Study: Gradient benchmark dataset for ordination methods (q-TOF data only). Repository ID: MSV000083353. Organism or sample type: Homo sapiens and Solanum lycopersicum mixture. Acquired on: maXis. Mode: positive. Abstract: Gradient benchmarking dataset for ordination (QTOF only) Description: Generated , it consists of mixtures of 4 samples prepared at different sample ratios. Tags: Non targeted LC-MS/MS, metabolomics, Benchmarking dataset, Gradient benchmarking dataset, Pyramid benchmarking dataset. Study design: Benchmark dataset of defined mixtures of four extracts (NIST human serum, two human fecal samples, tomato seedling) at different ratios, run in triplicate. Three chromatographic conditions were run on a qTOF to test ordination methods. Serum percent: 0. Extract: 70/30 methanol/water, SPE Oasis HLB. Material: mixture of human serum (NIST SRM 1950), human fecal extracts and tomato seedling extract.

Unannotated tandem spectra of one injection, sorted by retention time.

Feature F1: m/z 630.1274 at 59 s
m/z 303.0476 intensité 70; m/z 304.0527 intensité 15; m/z 324.0237 intensité 27; m/z 325.0312 intensité 20;
m/z 331.1010 intensité 100; m/z 377.0185 intensité 17; m/z 395.0302 intensité 21; m/z 419.0313 intensité 13;
m/z 487.0849 intensité 15; m/z 503.0473 intensité 10

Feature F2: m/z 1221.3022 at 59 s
m/z 129.0508 intensité 3; m/z 303.0492 intensité 100; m/z 304.0525 intensité 15; m/z 465.1005 intensité 13;
m/z 466.1060 intensité 3

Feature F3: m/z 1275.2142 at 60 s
m/z 503.0326 intensité 15; m/z 519.0220 intensité 100; m/z 520.0275 intensité 23; m/z 521.0251 intensité 14;
m/z 658.0072 intensité 85; m/z 659.0057 intensité 42; m/z 660.0157 intensité 14; m/z 665.0821 intensité 38;
m/z 666.0822 intensité 16; m/z 667.0771 intensité 20

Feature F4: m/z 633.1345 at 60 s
m/z 98.9734 intensité 11; m/z 303.0498 intensité 72; m/z 324.0260 intensité 18; m/z 325.0290 intensité 25;
m/z 331.0993 intensité 100; m/z 332.1056 intensité 10; m/z 377.0172 intensité 20; m/z 395.0273 intensité 26;
m/z 485.0397 intensité 10; m/z 622.0314 intensité 41

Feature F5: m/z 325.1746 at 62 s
m/z 122.0543 intensité 8; m/z 126.0883 intensité 7; m/z 136.0740 intensité 58; m/z 164.0718 intensité 100;
m/z 165.0788 intensité 12; m/z 182.0829 intensité 7; m/z 203.0805 intensité 6; m/z 270.1125 intensité 7;
m/z 302.8079 intensité 8; m/z 303.0488 intensité 6

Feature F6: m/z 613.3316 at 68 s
m/z 239.0817 intensité 5; m/z 303.0499 intensité 60; m/z 304.0528 intensité 20; m/z 374.0730 intensité 5;
m/z 610.3010 intensité 7; m/z 611.3153 intensité 4; m/z 613.3393 intensité 100

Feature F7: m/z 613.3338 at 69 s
m/z 117.0162 intensité 1; m/z 123.0433 intensité 1; m/z 136.0761 intensité 2; m/z 303.0500 intensité 13;
m/z 303.1039 intensité 1; m/z 304.0391 intensité 1; m/z 475.0438 intensité 1; m/z 557.9980 intensité 1;
m/z 610.3009 intensité 2; m/z 613.3384 intensité 100

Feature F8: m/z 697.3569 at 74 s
m/z 213.1099 intensité 5; m/z 303.0868 intensité 5; m/z 351.9569 intensité 5; m/z 602.0196 intensité 6;
m/z 622.0352 intensité 16; m/z 697.3646 intensité 100

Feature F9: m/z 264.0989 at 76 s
m/z 111.0781 intensité 5; m/z 131.0466 intensité 7; m/z 170.0594 intensité 9; m/z 182.0462 intensité 14;
m/z 236.1081 intensité 9; m/z 264.1011 intensité 100

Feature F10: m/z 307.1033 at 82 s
m/z 115.0529 intensité 2; m/z 142.0641 intensité 3; m/z 233.1069 intensité 3; m/z 248.0929 intensité 3;
m/z 261.1016 intensité 100; m/z 262.1037 intensité 16; m/z 289.0948 intensité 3

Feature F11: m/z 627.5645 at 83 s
m/z 287.0568 intensité 11; m/z 379.0350 intensité 11; m/z 477.9796 intensité 9; m/z 542.0153 intensité 18;
m/z 560.0273 intensité 10; m/z 622.0291 intensité 22; m/z 623.0395 intensité 7; m/z 624.0352 intensité 100;
m/z 625.0399 intensité 43; m/z 626.0352 intensité 13

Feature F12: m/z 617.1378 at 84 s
m/z 295.1035 intensité 12; m/z 309.0299 intensité 13; m/z 331.1013 intensité 53; m/z 335.1741 intensité 13;
m/z 336.1705 intensité 19; m/z 415.9719 intensité 32; m/z 475.9870 intensité 13; m/z 477.9913 intensité 30;
m/z 540.0038 intensité 100; m/z 558.0231 intensité 20

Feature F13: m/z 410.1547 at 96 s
m/z 272.0918 intensité 14; m/z 273.0957 intensité 11; m/z 285.1021 intensité 29; m/z 286.0993 intensité 8;
m/z 339.2275 intensité 8; m/z 374.1416 intensité 9; m/z 375.1383 intensité 7; m/z 392.1503 intensité 37;
m/z 393.1501 intensité 11; m/z 410.1599 intensité 100

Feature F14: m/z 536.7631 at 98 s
m/z 112.0751 intensité 64; m/z 127.0388 intensité 16; m/z 149.0954 intensité 14; m/z 241.0723 intensité 11;
m/z 253.1980 intensité 12; m/z 414.3340 intensité 52; m/z 415.3419 intensité 14; m/z 527.7643 intensité 100;
m/z 528.2708 intensité 59; m/z 528.7686 intensité 23

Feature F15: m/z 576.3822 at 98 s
m/z 112.0710 intensité 18; m/z 113.0808 intensité 6; m/z 143.0867 intensité 6; m/z 255.2065 intensité 9;
m/z 313.0014 intensité 6; m/z 319.1855 intensité 6; m/z 337.2121 intensité 7; m/z 339.2196 intensité 10;
m/z 414.3351 intensité 9; m/z 576.3895 intensité 100

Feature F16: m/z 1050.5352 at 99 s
m/z 163.0574 intensité 5; m/z 253.1946 intensité 4; m/z 430.3373 intensité 5; m/z 1031.5316 intensité 3;
m/z 1032.4189 intensité 6; m/z 1032.5334 intensité 100; m/z 1033.5341 intensité 42; m/z 1034.5316 intensité 15

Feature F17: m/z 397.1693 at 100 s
m/z 117.0672 intensité 5; m/z 118.0637 intensité 14; m/z 131.0689 intensité 5; m/z 144.0792 intensité 9;
m/z 146.0944 intensité 4; m/z 164.0694 intensité 16; m/z 190.0856 intensité 100; m/z 191.0900 intensité 11;
m/z 351.1701 intensité 74; m/z 352.1729 intensité 14

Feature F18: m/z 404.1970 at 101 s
m/z 151.0416 intensité 37; m/z 193.0710 intensité 100; m/z 261.1037 intensité 56; m/z 317.0637 intensité 27;
m/z 319.1983 intensité 30; m/z 337.2068 intensité 61; m/z 338.1219 intensité 43; m/z 339.2164 intensité 38;
m/z 349.1867 intensité 29; m/z 391.2018 intensité 36

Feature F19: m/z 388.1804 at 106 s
m/z 107.0474 intensité 14; m/z 112.0886 intensité 12; m/z 133.0626 intensité 51; m/z 163.0758 intensité 11;
m/z 190.0846 intensité 12; m/z 191.0697 intensité 100; m/z 192.0719 intensité 12; m/z 353.1487 intensité 12;
m/z 371.1555 intensité 9; m/z 388.1843 intensité 53

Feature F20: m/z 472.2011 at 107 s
m/z 110.0690 intensité 4; m/z 141.0542 intensité 4; m/z 178.0955 intensité 43; m/z 179.0950 intensité 4;
m/z 184.1060 intensité 7; m/z 196.1075 intensité 100; m/z 197.1077 intensité 18; m/z 269.0790 intensité 5;
m/z 454.1909 intensité 5; m/z 472.1960 intensité 10

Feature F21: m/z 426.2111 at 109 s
m/z 202.1047 intensité 26; m/z 207.0557 intensité 20; m/z 247.0905 intensité 14; m/z 310.1931 intensité 13;
m/z 331.2223 intensité 17; m/z 339.2215 intensité 21; m/z 391.1976 intensité 17; m/z 393.2184 intensité 17;
m/z 409.2238 intensité 13; m/z 426.2155 intensité 100

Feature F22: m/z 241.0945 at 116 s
m/z 105.0560 intensité 3; m/z 116.9843 intensité 3; m/z 154.0634 intensité 34; m/z 155.0592 intensité 4;
m/z 181.0751 intensité 81; m/z 182.0773 intensité 11; m/z 195.0194 intensité 3; m/z 199.0871 intensité 100;
m/z 200.0884 intensité 23

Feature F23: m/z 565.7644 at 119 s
m/z 121.0625 intensité 47; m/z 133.0850 intensité 83; m/z 161.1301 intensité 65; m/z 217.1012 intensité 61;
m/z 261.1306 intensité 50; m/z 393.2045 intensité 55; m/z 430.3368 intensité 51; m/z 457.2052 intensité 55;
m/z 490.3609 intensité 46; m/z 535.7585 intensité 100

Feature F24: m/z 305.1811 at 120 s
m/z 108.0809 intensité 16; m/z 120.0792 intensité 14; m/z 121.0829 intensité 9; m/z 124.0745 intensité 13;
m/z 138.0875 intensité 20; m/z 166.0837 intensité 15; m/z 180.1003 intensité 100; m/z 181.1045 intensité 17;
m/z 244.1104 intensité 8; m/z 245.1681 intensité 8

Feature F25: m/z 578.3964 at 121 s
m/z 114.0900 intensité 10; m/z 161.1298 intensité 34; m/z 173.1329 intensité 9; m/z 255.2103 intensité 100;
m/z 256.2164 intensité 20; m/z 273.2193 intensité 14; m/z 435.2748 intensité 11; m/z 560.3931 intensité 37;
m/z 561.4014 intensité 15; m/z 576.3921 intensité 8

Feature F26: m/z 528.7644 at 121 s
m/z 145.0474 intensité 9; m/z 147.1145 intensité 9; m/z 161.1317 intensité 15; m/z 255.2101 intensité 18;
m/z 329.0846 intensité 10; m/z 416.3534 intensité 24; m/z 417.3600 intensité 11; m/z 457.2072 intensité 19;
m/z 519.7540 intensité 12; m/z 528.7687 intensité 100

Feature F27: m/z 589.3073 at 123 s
m/z 133.0867 intensité 23; m/z 251.0759 intensité 19; m/z 261.1358 intensité 27; m/z 349.1863 intensité 44;
m/z 393.2084 intensité 23; m/z 437.2302 intensité 30; m/z 558.0119 intensité 32; m/z 586.3000 intensité 17;
m/z 586.8082 intensité 20; m/z 589.3150 intensité 100

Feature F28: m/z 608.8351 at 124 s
m/z 133.0843 intensité 11; m/z 166.0850 intensité 13; m/z 343.1655 intensité 16; m/z 345.1809 intensité 98;
m/z 437.2481 intensité 11; m/z 470.2635 intensité 100; m/z 471.2671 intensité 13; m/z 486.2569 intensité 57;
m/z 487.2637 intensité 13; m/z 608.8268 intensité 14

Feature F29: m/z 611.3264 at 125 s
m/z 305.1614 intensité 9; m/z 345.1803 intensité 74; m/z 346.1815 intensité 16; m/z 393.2130 intensité 10;
m/z 437.2382 intensité 10; m/z 470.2656 intensité 75; m/z 471.2683 intensité 23; m/z 486.2600 intensité 60;
m/z 487.2625 intensité 18; m/z 611.3340 intensité 100

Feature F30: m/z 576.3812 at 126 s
m/z 145.1022 intensité 4; m/z 147.1154 intensité 4; m/z 159.1142 intensité 4; m/z 161.1320 intensité 7;
m/z 255.2102 intensité 33; m/z 256.2142 intensité 6; m/z 396.3277 intensité 6; m/z 414.3379 intensité 7;
m/z 435.2741 intensité 6; m/z 576.3887 intensité 100

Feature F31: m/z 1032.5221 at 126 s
m/z 163.0557 intensité 100; m/z 173.0727 intensité 39; m/z 255.2118 intensité 68; m/z 289.7860 intensité 43;
m/z 371.1283 intensité 41; m/z 396.3261 intensité 94; m/z 397.3257 intensité 44; m/z 414.3355 intensité 70;
m/z 415.3484 intensité 40; m/z 1029.5118 intensité 86

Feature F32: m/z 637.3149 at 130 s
m/z 271.1441 intensité 4; m/z 343.1642 intensité 40; m/z 344.1715 intensité 100; m/z 345.1761 intensité 22;
m/z 346.1840 intensité 3; m/z 469.2591 intensité 16; m/z 470.2612 intensité 3; m/z 512.2393 intensité 12;
m/z 513.2408 intensité 3; m/z 637.3220 intensité 25

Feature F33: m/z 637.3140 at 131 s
m/z 199.0993 intensité 6; m/z 343.1594 intensité 28; m/z 344.1178 intensité 7; m/z 344.1716 intensité 100;
m/z 345.1794 intensité 19; m/z 389.0890 intensité 5; m/z 469.2487 intensité 12; m/z 512.2269 intensité 7;
m/z 602.0170 intensité 13; m/z 622.0343 intensité 8

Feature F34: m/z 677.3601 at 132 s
m/z 133.0846 intensité 17; m/z 305.1576 intensité 9; m/z 393.2107 intensité 12; m/z 437.2357 intensité 13;
m/z 481.2627 intensité 13; m/z 674.3016 intensité 9; m/z 674.3571 intensité 16; m/z 674.8609 intensité 9;
m/z 675.3537 intensité 10; m/z 677.3621 intensité 100

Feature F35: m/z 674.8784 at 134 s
m/z 111.0421 intensité 39; m/z 133.0867 intensité 100; m/z 177.1120 intensité 43; m/z 206.0919 intensité 31;
m/z 305.1628 intensité 55; m/z 349.1866 intensité 45; m/z 393.2120 intensité 54; m/z 437.2336 intensité 56;
m/z 481.2608 intensité 49; m/z 525.2932 intensité 37

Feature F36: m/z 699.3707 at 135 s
m/z 133.0837 intensité 12; m/z 177.1074 intensité 9; m/z 217.1026 intensité 8; m/z 349.1828 intensité 7;
m/z 437.2319 intensité 7; m/z 481.2641 intensité 8; m/z 525.2856 intensité 7; m/z 696.3708 intensité 10;
m/z 697.3751 intensité 8; m/z 699.3783 intensité 100

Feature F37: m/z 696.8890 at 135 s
m/z 133.0842 intensité 52; m/z 137.0598 intensité 40; m/z 261.1303 intensité 59; m/z 305.1607 intensité 59;
m/z 349.1804 intensité 40; m/z 393.2111 intensité 85; m/z 437.2376 intensité 96; m/z 481.2592 intensité 100;
m/z 525.2874 intensité 79; m/z 569.3075 intensité 51

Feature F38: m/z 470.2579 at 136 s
m/z 149.0941 intensité 19; m/z 166.0865 intensité 19; m/z 253.1939 intensité 47; m/z 271.2058 intensité 54;
m/z 285.1641 intensité 12; m/z 345.1808 intensité 100; m/z 346.1843 intensité 20; m/z 383.2953 intensité 18;
m/z 412.3229 intensité 66; m/z 470.2641 intensité 31

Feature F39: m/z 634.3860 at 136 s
m/z 149.0951 intensité 17; m/z 157.1008 intensité 11; m/z 253.1947 intensité 50; m/z 254.1973 intensité 10;
m/z 271.2062 intensité 19; m/z 433.2557 intensité 11; m/z 545.3500 intensité 15; m/z 574.3731 intensité 100;
m/z 575.3755 intensité 33; m/z 634.3945 intensité 27

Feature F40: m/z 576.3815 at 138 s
m/z 114.0901 intensité 2; m/z 126.1264 intensité 2; m/z 147.1157 intensité 2; m/z 157.1000 intensité 4;
m/z 253.1944 intensité 13; m/z 254.1981 intensité 2; m/z 271.2045 intensité 3; m/z 558.3782 intensité 12;
m/z 559.3799 intensité 4; m/z 576.3879 intensité 100

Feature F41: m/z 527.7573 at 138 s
m/z 145.0480 intensité 3; m/z 157.1008 intensité 3; m/z 253.1945 intensité 6; m/z 414.3362 intensité 10;
m/z 415.3384 intensité 3; m/z 456.1991 intensité 6; m/z 456.6989 intensité 3; m/z 518.7589 intensité 12;
m/z 519.2578 intensité 8; m/z 527.7639 intensité 100

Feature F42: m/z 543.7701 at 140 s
m/z 145.0481 intensité 17; m/z 149.0955 intensité 18; m/z 161.1309 intensité 23; m/z 255.2103 intensité 57;
m/z 273.2211 intensité 31; m/z 385.3076 intensité 20; m/z 414.3363 intensité 100; m/z 416.3535 intensité 25;
m/z 474.3582 intensité 58; m/z 543.7765 intensité 53

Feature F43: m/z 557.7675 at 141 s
m/z 149.0950 intensité 19; m/z 161.1312 intensité 22; m/z 255.2102 intensité 14; m/z 414.3366 intensité 11;
m/z 457.2064 intensité 65; m/z 457.7072 intensité 30; m/z 519.2563 intensité 12; m/z 527.7631 intensité 100;
m/z 528.2656 intensité 51; m/z 528.7684 intensité 20

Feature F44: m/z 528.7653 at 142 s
m/z 161.1314 intensité 4; m/z 255.2105 intensité 4; m/z 416.3515 intensité 9; m/z 417.3547 intensité 3;
m/z 457.2057 intensité 10; m/z 457.7081 intensité 4; m/z 519.7662 intensité 10; m/z 520.2656 intensité 7;
m/z 520.7673 intensité 2; m/z 528.7711 intensité 100

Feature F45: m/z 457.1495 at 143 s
m/z 85.0265 intensité 44; m/z 97.0270 intensité 65; m/z 109.0280 intensité 18; m/z 115.0377 intensité 67;
m/z 127.0377 intensité 62; m/z 133.0485 intensité 15; m/z 145.0486 intensité 100; m/z 163.0584 intensité 20;
m/z 199.0729 intensité 10; m/z 241.0705 intensité 13

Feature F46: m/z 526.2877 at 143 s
m/z 145.0481 intensité 26; m/z 161.1317 intensité 42; m/z 255.2099 intensité 36; m/z 416.3521 intensité 100;
m/z 417.3551 intensité 26; m/z 457.2058 intensité 88; m/z 457.7082 intensité 33; m/z 462.7488 intensité 18;
m/z 519.7662 intensité 93; m/z 520.2657 intensité 53

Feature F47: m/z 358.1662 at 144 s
m/z 147.1157 intensité 26; m/z 158.9955 intensité 24; m/z 161.1320 intensité 85; m/z 173.1332 intensité 23;
m/z 201.0079 intensité 40; m/z 219.0166 intensité 45; m/z 237.0276 intensité 100; m/z 255.2095 intensité 50;
m/z 261.0279 intensité 24; m/z 279.0382 intensité 40

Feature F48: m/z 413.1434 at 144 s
m/z 107.0477 intensité 13; m/z 161.1311 intensité 31; m/z 255.2099 intensité 20; m/z 261.1007 intensité 16;
m/z 273.2202 intensité 29; m/z 294.1139 intensité 6; m/z 367.1432 intensité 100; m/z 368.1466 intensité 27;
m/z 398.3405 intensité 26; m/z 413.1493 intensité 93

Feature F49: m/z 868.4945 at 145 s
m/z 120.0804 intensité 1; m/z 136.0732 intensité 2; m/z 155.0683 intensité 1; m/z 163.0674 intensité 2;
m/z 187.1061 intensité 1; m/z 416.3456 intensité 2; m/z 577.3572 intensité 1; m/z 578.4122 intensité 1;
m/z 622.0184 intensité 2; m/z 868.5062 intensité 100

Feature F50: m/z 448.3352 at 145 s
m/z 156.1009 intensité 4; m/z 161.1316 intensité 20; m/z 255.2101 intensité 16; m/z 273.2208 intensité 41;
m/z 274.2240 intensité 11; m/z 383.2934 intensité 7; m/z 430.3308 intensité 100; m/z 431.3344 intensité 30;
m/z 432.3371 intensité 5; m/z 448.3415 intensité 11

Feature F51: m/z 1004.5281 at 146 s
m/z 115.0393 intensité 2; m/z 223.0572 intensité 1; m/z 255.2074 intensité 4; m/z 273.2212 intensité 2;
m/z 398.3407 intensité 2; m/z 416.3549 intensité 3; m/z 417.3569 intensité 2; m/z 435.2784 intensité 1;
m/z 1002.5281 intensité 1; m/z 1004.5427 intensité 100

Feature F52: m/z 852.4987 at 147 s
m/z 110.0674 intensité 1; m/z 123.0484 intensité 1; m/z 133.0846 intensité 1; m/z 231.1108 intensité 1;
m/z 277.1515 intensité 1; m/z 430.3282 intensité 2; m/z 448.3533 intensité 1; m/z 481.2510 intensité 1;
m/z 850.2922 intensité 1; m/z 852.5096 intensité 100

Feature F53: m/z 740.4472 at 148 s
m/z 114.0888 intensité 1; m/z 145.0488 intensité 3; m/z 255.2111 intensité 13; m/z 256.2164 intensité 2;
m/z 273.2198 intensité 3; m/z 416.3509 intensité 2; m/z 430.3335 intensité 1; m/z 722.4459 intensité 6;
m/z 723.4536 intensité 2; m/z 740.4568 intensité 100

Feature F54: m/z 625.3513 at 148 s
m/z 344.1719 intensité 8; m/z 468.2480 intensité 19; m/z 469.2532 intensité 7; m/z 477.9900 intensité 6;
m/z 540.0060 intensité 14; m/z 541.0098 intensité 4; m/z 558.0172 intensité 5; m/z 593.3336 intensité 9;
m/z 622.0288 intensité 100; m/z 623.0316 intensité 29

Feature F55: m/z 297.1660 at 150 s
m/z 124.0727 intensité 17; m/z 136.0743 intensité 21; m/z 164.0715 intensité 19; m/z 211.1225 intensité 21;
m/z 224.1324 intensité 13; m/z 225.1377 intensité 26; m/z 226.1486 intensité 14; m/z 270.1372 intensité 16;
m/z 284.1530 intensité 15; m/z 285.1585 intensité 100

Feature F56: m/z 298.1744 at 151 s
m/z 152.0694 intensité 27; m/z 166.0852 intensité 55; m/z 180.1013 intensité 32; m/z 211.1223 intensité 38;
m/z 212.1306 intensité 32; m/z 213.1383 intensité 31; m/z 225.1372 intensité 28; m/z 271.1434 intensité 26;
m/z 272.1509 intensité 29; m/z 285.1595 intensité 100

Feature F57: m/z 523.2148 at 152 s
m/z 107.0476 intensité 36; m/z 188.0709 intensité 12; m/z 236.1069 intensité 43; m/z 237.1087 intensité 6;
m/z 252.1027 intensité 9; m/z 272.1501 intensité 10; m/z 294.1115 intensité 100; m/z 295.1146 intensité 17;
m/z 400.1535 intensité 33; m/z 401.1572 intensité 8

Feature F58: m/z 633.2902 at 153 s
m/z 345.1799 intensité 18; m/z 383.1240 intensité 21; m/z 401.1371 intensité 100; m/z 470.2732 intensité 27;
m/z 508.2133 intensité 85; m/z 509.2070 intensité 28; m/z 526.2220 intensité 19; m/z 595.3551 intensité 20;
m/z 622.0269 intensité 18; m/z 633.2986 intensité 53

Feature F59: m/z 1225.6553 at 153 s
m/z 155.0701 intensité 6; m/z 470.2612 intensité 5; m/z 593.3305 intensité 3; m/z 595.3495 intensité 100;
m/z 596.2838 intensité 5; m/z 596.3517 intensité 38; m/z 597.3592 intensité 11; m/z 633.2883 intensité 6;
m/z 1221.9910 intensité 15; m/z 1222.9949 intensité 7

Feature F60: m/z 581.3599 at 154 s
m/z 152.1063 intensité 10; m/z 255.2060 intensité 17; m/z 331.2024 intensité 45; m/z 332.2086 intensité 12;
m/z 456.2849 intensité 100; m/z 457.2878 intensité 34; m/z 560.3984 intensité 9; m/z 578.4034 intensité 70;
m/z 579.4103 intensité 58; m/z 581.3677 intensité 54

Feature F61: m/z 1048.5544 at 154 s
m/z 115.0381 intensité 52; m/z 145.0478 intensité 73; m/z 155.0710 intensité 66; m/z 217.1266 intensité 59;
m/z 376.0591 intensité 53; m/z 395.1388 intensité 50; m/z 598.2347 intensité 52; m/z 622.0223 intensité 100;
m/z 717.2908 intensité 50; m/z 757.2285 intensité 59

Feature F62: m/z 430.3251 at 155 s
m/z 100.0732 intensité 3; m/z 128.0692 intensité 27; m/z 129.0732 intensité 2; m/z 140.1061 intensité 3;
m/z 147.1157 intensité 2; m/z 156.1019 intensité 3; m/z 161.1329 intensité 9; m/z 255.2112 intensité 4;
m/z 273.2224 intensité 6; m/z 430.3312 intensité 100

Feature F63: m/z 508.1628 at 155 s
m/z 227.0782 intensité 14; m/z 255.0734 intensité 17; m/z 281.0867 intensité 13; m/z 291.0775 intensité 29;
m/z 299.0992 intensité 16; m/z 309.0875 intensité 100; m/z 310.0909 intensité 24; m/z 327.0950 intensité 36;
m/z 328.0992 intensité 10; m/z 490.1611 intensité 21

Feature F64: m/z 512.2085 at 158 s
m/z 107.0476 intensité 20; m/z 191.0676 intensité 7; m/z 261.1052 intensité 9; m/z 290.0980 intensité 8;
m/z 367.1423 intensité 100; m/z 368.1461 intensité 23; m/z 395.1389 intensité 13; m/z 466.2164 intensité 10;
m/z 509.2746 intensité 7; m/z 510.2715 intensité 7

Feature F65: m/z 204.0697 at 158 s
m/z 139.0536 intensité 100; m/z 140.0603 intensité 29; m/z 152.0597 intensité 68; m/z 166.0660 intensité 34;
m/z 167.0723 intensité 82; m/z 175.0299 intensité 38; m/z 194.0591 intensité 61; m/z 195.0615 intensité 36;
m/z 201.0294 intensité 42; m/z 202.0177 intensité 33

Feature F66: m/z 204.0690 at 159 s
m/z 126.0437 intensité 22; m/z 139.0532 intensité 66; m/z 166.0658 intensité 64; m/z 167.0461 intensité 56;
m/z 167.0702 intensité 100; m/z 175.0088 intensité 20; m/z 177.0273 intensité 24; m/z 189.0168 intensité 47;
m/z 194.0592 intensité 46; m/z 201.0098 intensité 28

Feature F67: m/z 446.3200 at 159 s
m/z 128.0692 intensité 9; m/z 161.1321 intensité 15; m/z 255.2099 intensité 10; m/z 271.2040 intensité 11;
m/z 273.2206 intensité 26; m/z 383.2944 intensité 5; m/z 428.3156 intensité 100; m/z 429.3183 intensité 27;
m/z 430.3306 intensité 71; m/z 431.3334 intensité 16

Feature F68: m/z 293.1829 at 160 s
m/z 96.0792 intensité 6; m/z 97.0294 intensité 5; m/z 108.0789 intensité 100; m/z 109.0823 intensité 10;
m/z 115.0363 intensité 5; m/z 126.0896 intensité 4; m/z 159.1132 intensité 6; m/z 168.1001 intensité 41;
m/z 168.9289 intensité 5; m/z 169.1020 intensité 9

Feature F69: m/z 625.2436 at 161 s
m/z 393.9703 intensité 4; m/z 413.9764 intensité 3; m/z 455.9873 intensité 3; m/z 475.9946 intensité 4;
m/z 477.9889 intensité 6; m/z 540.0058 intensité 15; m/z 541.0093 intensité 4; m/z 558.0149 intensité 5;
m/z 622.0288 intensité 100; m/z 623.0320 intensité 34

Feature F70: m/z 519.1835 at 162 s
m/z 107.0472 intensité 26; m/z 147.1036 intensité 11; m/z 261.0988 intensité 10; m/z 354.1426 intensité 12;
m/z 367.1452 intensité 38; m/z 369.1606 intensité 10; m/z 400.1559 intensité 13; m/z 413.1467 intensité 14;
m/z 473.1854 intensité 100; m/z 474.1897 intensité 35

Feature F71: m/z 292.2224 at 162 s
m/z 108.0789 intensité 13; m/z 120.0768 intensité 8; m/z 149.0138 intensité 11; m/z 163.1344 intensité 16;
m/z 168.1004 intensité 9; m/z 176.1519 intensité 9; m/z 246.2202 intensité 17; m/z 274.2146 intensité 79;
m/z 275.2221 intensité 16; m/z 292.2268 intensité 100

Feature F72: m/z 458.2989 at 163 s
m/z 110.0698 intensité 14; m/z 166.0580 intensité 29; m/z 178.1297 intensité 22; m/z 183.1501 intensité 24;
m/z 223.1562 intensité 16; m/z 234.1242 intensité 24; m/z 251.1221 intensité 12; m/z 251.1505 intensité 100;
m/z 364.2357 intensité 38; m/z 376.1861 intensité 17

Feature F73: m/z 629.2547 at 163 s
m/z 107.0468 intensité 39; m/z 294.1133 intensité 68; m/z 295.1135 intensité 27; m/z 311.1357 intensité 17;
m/z 342.1499 intensité 30; m/z 343.1490 intensité 16; m/z 400.1531 intensité 100; m/z 401.1582 intensité 21;
m/z 417.1768 intensité 22; m/z 506.1938 intensité 37

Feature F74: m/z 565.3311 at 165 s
m/z 287.1767 intensité 15; m/z 300.1842 intensité 14; m/z 315.1701 intensité 100; m/z 316.1722 intensité 20;
m/z 412.2610 intensité 20; m/z 422.2428 intensité 53; m/z 423.2497 intensité 28; m/z 440.2556 intensité 14;
m/z 441.2624 intensité 16; m/z 547.3257 intensité 12

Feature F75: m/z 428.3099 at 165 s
m/z 121.0674 intensité 4; m/z 128.0694 intensité 27; m/z 140.1048 intensité 4; m/z 149.1350 intensité 3;
m/z 156.1031 intensité 7; m/z 161.1330 intensité 6; m/z 271.2045 intensité 9; m/z 273.2213 intensité 3;
m/z 412.3130 intensité 6; m/z 428.3141 intensité 100

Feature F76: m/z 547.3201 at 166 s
m/z 225.1367 intensité 4; m/z 271.1438 intensité 8; m/z 272.1509 intensité 31; m/z 273.1548 intensité 6;
m/z 297.1592 intensité 33; m/z 298.1667 intensité 100; m/z 299.1704 intensité 22; m/z 422.2438 intensité 51;
m/z 423.2465 intensité 18; m/z 547.3264 intensité 31

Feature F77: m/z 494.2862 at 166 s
m/z 274.2303 intensité 5; m/z 368.3298 intensité 4; m/z 396.3233 intensité 20; m/z 397.3298 intensité 3;
m/z 398.3408 intensité 3; m/z 402.3128 intensité 3; m/z 412.3214 intensité 3; m/z 414.3360 intensité 100;
m/z 415.3395 intensité 25; m/z 416.3507 intensité 3

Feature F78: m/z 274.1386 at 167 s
m/z 115.0526 intensité 26; m/z 123.0445 intensité 25; m/z 133.0646 intensité 22; m/z 143.0474 intensité 22;
m/z 147.0432 intensité 45; m/z 152.1066 intensité 13; m/z 161.0579 intensité 16; m/z 171.0440 intensité 19;
m/z 189.0538 intensité 100; m/z 190.0564 intensité 15

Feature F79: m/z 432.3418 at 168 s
m/z 159.1161 intensité 7; m/z 161.1315 intensité 31; m/z 162.1347 intensité 5; m/z 255.2096 intensité 30;
m/z 256.2130 intensité 6; m/z 273.2188 intensité 71; m/z 274.2238 intensité 14; m/z 414.2659 intensité 5;
m/z 414.3354 intensité 100; m/z 415.3393 intensité 25

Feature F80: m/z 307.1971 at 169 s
m/z 109.0903 intensité 5; m/z 122.0950 intensité 74; m/z 123.0986 intensité 9; m/z 126.0878 intensité 4;
m/z 136.1108 intensité 6; m/z 164.1036 intensité 10; m/z 165.0903 intensité 4; m/z 182.1172 intensité 100;
m/z 183.1180 intensité 8; m/z 247.1803 intensité 16

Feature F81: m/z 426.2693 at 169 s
m/z 122.0956 intensité 5; m/z 126.0874 intensité 3; m/z 150.0914 intensité 3; m/z 180.1013 intensité 4;
m/z 272.1475 intensité 6; m/z 286.1650 intensité 4; m/z 300.1821 intensité 12; m/z 301.1909 intensité 100;
m/z 302.1930 intensité 24; m/z 303.1726 intensité 4

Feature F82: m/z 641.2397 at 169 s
m/z 265.0880 intensité 11; m/z 293.0794 intensité 23; m/z 307.0982 intensité 26; m/z 323.0895 intensité 12;
m/z 325.1064 intensité 100; m/z 326.1080 intensité 28; m/z 351.0849 intensité 71; m/z 352.0931 intensité 14;
m/z 462.1931 intensité 17; m/z 602.0213 intensité 12

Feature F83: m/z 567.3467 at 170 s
m/z 180.0943 intensité 14; m/z 257.1651 intensité 12; m/z 299.1714 intensité 30; m/z 300.1808 intensité 67;
m/z 301.1889 intensité 17; m/z 424.2593 intensité 100; m/z 425.2614 intensité 26; m/z 549.3397 intensité 74;
m/z 550.3420 intensité 19; m/z 565.3629 intensité 16

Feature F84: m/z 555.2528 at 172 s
m/z 180.1029 intensité 4; m/z 285.1601 intensité 4; m/z 353.1472 intensité 4; m/z 469.2559 intensité 6;
m/z 482.2407 intensité 5; m/z 496.2429 intensité 8; m/z 553.2389 intensité 9; m/z 553.3000 intensité 6;
m/z 553.3373 intensité 5; m/z 555.2593 intensité 100

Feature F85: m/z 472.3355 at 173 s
m/z 135.0797 intensité 36; m/z 147.0797 intensité 12; m/z 149.0938 intensité 27; m/z 161.1332 intensité 40;
m/z 215.1775 intensité 13; m/z 255.2091 intensité 59; m/z 273.2207 intensité 100; m/z 274.2257 intensité 22;
m/z 412.3224 intensité 38; m/z 413.3243 intensité 13

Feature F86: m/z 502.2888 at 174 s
m/z 123.0412 intensité 4; m/z 179.1039 intensité 3; m/z 194.0873 intensité 3; m/z 217.1537 intensité 3;
m/z 345.1438 intensité 10; m/z 346.1417 intensité 3; m/z 382.3462 intensité 100; m/z 383.3505 intensité 26;
m/z 384.3482 intensité 4; m/z 502.2943 intensité 36

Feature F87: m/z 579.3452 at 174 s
m/z 299.1729 intensité 16; m/z 300.1807 intensité 14; m/z 422.2424 intensité 100; m/z 423.2474 intensité 94;
m/z 424.2544 intensité 51; m/z 436.1738 intensité 55; m/z 437.1722 intensité 16; m/z 454.1808 intensité 12;
m/z 547.3295 intensité 37; m/z 549.3423 intensité 13

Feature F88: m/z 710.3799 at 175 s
m/z 181.0456 intensité 9; m/z 293.1299 intensité 18; m/z 460.2177 intensité 11; m/z 511.2500 intensité 8;
m/z 583.3563 intensité 6; m/z 585.3101 intensité 52; m/z 586.3129 intensité 19; m/z 708.3757 intensité 15;
m/z 708.4280 intensité 7; m/z 710.3882 intensité 100

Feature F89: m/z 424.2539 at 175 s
m/z 123.0399 intensité 12; m/z 166.0825 intensité 15; m/z 225.1383 intensité 9; m/z 285.1599 intensité 28;
m/z 299.1785 intensité 9; m/z 300.1833 intensité 100; m/z 301.1888 intensité 44; m/z 302.1939 intensité 11;
m/z 331.2186 intensité 10; m/z 424.2551 intensité 17

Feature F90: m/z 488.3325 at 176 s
m/z 135.0800 intensité 42; m/z 159.1169 intensité 30; m/z 161.1340 intensité 45; m/z 255.2112 intensité 36;
m/z 271.2041 intensité 77; m/z 273.2220 intensité 72; m/z 381.2792 intensité 25; m/z 412.3224 intensité 30;
m/z 428.3170 intensité 100; m/z 429.3171 intensité 27

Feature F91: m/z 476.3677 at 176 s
m/z 112.0747 intensité 10; m/z 123.0376 intensité 6; m/z 147.1147 intensité 9; m/z 180.1009 intensité 6;
m/z 187.1466 intensité 6; m/z 299.2340 intensité 10; m/z 345.2149 intensité 6; m/z 458.3617 intensité 100;
m/z 459.3646 intensité 34; m/z 476.3723 intensité 6

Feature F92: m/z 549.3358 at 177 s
m/z 166.0852 intensité 5; m/z 299.1746 intensité 25; m/z 300.1823 intensité 27; m/z 301.1902 intensité 100;
m/z 302.1936 intensité 20; m/z 424.2587 intensité 96; m/z 425.2626 intensité 29; m/z 426.2742 intensité 79;
m/z 427.2770 intensité 21; m/z 549.3428 intensité 69

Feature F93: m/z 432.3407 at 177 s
m/z 112.0743 intensité 16; m/z 161.1303 intensité 5; m/z 255.2098 intensité 4; m/z 273.2209 intensité 6;
m/z 414.3361 intensité 100; m/z 415.3405 intensité 28; m/z 416.3434 intensité 3

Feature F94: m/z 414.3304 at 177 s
m/z 112.0752 intensité 14; m/z 161.1311 intensité 6; m/z 208.0334 intensité 6; m/z 208.0616 intensité 5;
m/z 209.0356 intensité 5; m/z 209.0664 intensité 6; m/z 222.0509 intensité 4; m/z 255.2105 intensité 3;
m/z 273.2226 intensité 4; m/z 414.3365 intensité 100

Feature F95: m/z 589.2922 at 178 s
m/z 299.1381 intensité 17; m/z 329.1455 intensité 9; m/z 332.1123 intensité 9; m/z 406.2078 intensité 10;
m/z 450.2047 intensité 13; m/z 451.2043 intensité 8; m/z 464.2178 intensité 42; m/z 465.2244 intensité 64;
m/z 466.2324 intensité 100; m/z 467.2337 intensité 17

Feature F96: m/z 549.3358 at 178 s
m/z 299.1747 intensité 49; m/z 300.1821 intensité 100; m/z 301.1858 intensité 20; m/z 302.1891 intensité 2;
m/z 424.2591 intensité 12; m/z 425.2660 intensité 20; m/z 426.2705 intensité 6; m/z 549.3435 intensité 29

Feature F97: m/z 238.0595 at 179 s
m/z 102.0447 intensité 36; m/z 115.0510 intensité 18; m/z 137.0142 intensité 100; m/z 138.0175 intensité 19;
m/z 139.0120 intensité 28; m/z 142.0649 intensité 67; m/z 143.0723 intensité 86; m/z 165.0106 intensité 54;
m/z 178.0405 intensité 34; m/z 206.0345 intensité 23

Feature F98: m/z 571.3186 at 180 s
m/z 299.1392 intensité 60; m/z 299.1747 intensité 41; m/z 300.1814 intensité 89; m/z 321.1571 intensité 22;
m/z 322.1632 intensité 37; m/z 446.2405 intensité 24; m/z 447.2476 intensité 26; m/z 448.2526 intensité 27;
m/z 466.2313 intensité 100; m/z 467.2361 intensité 24

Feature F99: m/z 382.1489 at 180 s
m/z 116.9683 intensité 5; m/z 134.0457 intensité 10; m/z 139.9694 intensité 4; m/z 149.0592 intensité 5;
m/z 180.0912 intensité 5; m/z 182.0105 intensité 5; m/z 182.0489 intensité 100; m/z 184.0491 intensité 4;
m/z 194.0494 intensité 32; m/z 250.1110 intensité 22

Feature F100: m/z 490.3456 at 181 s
m/z 161.1317 intensité 25; m/z 255.2098 intensité 24; m/z 273.2209 intensité 70; m/z 274.2245 intensité 13;
m/z 383.2939 intensité 34; m/z 412.3199 intensité 39; m/z 430.3309 intensité 100; m/z 431.3344 intensité 29;
m/z 472.3417 intensité 16; m/z 490.3524 intensité 39
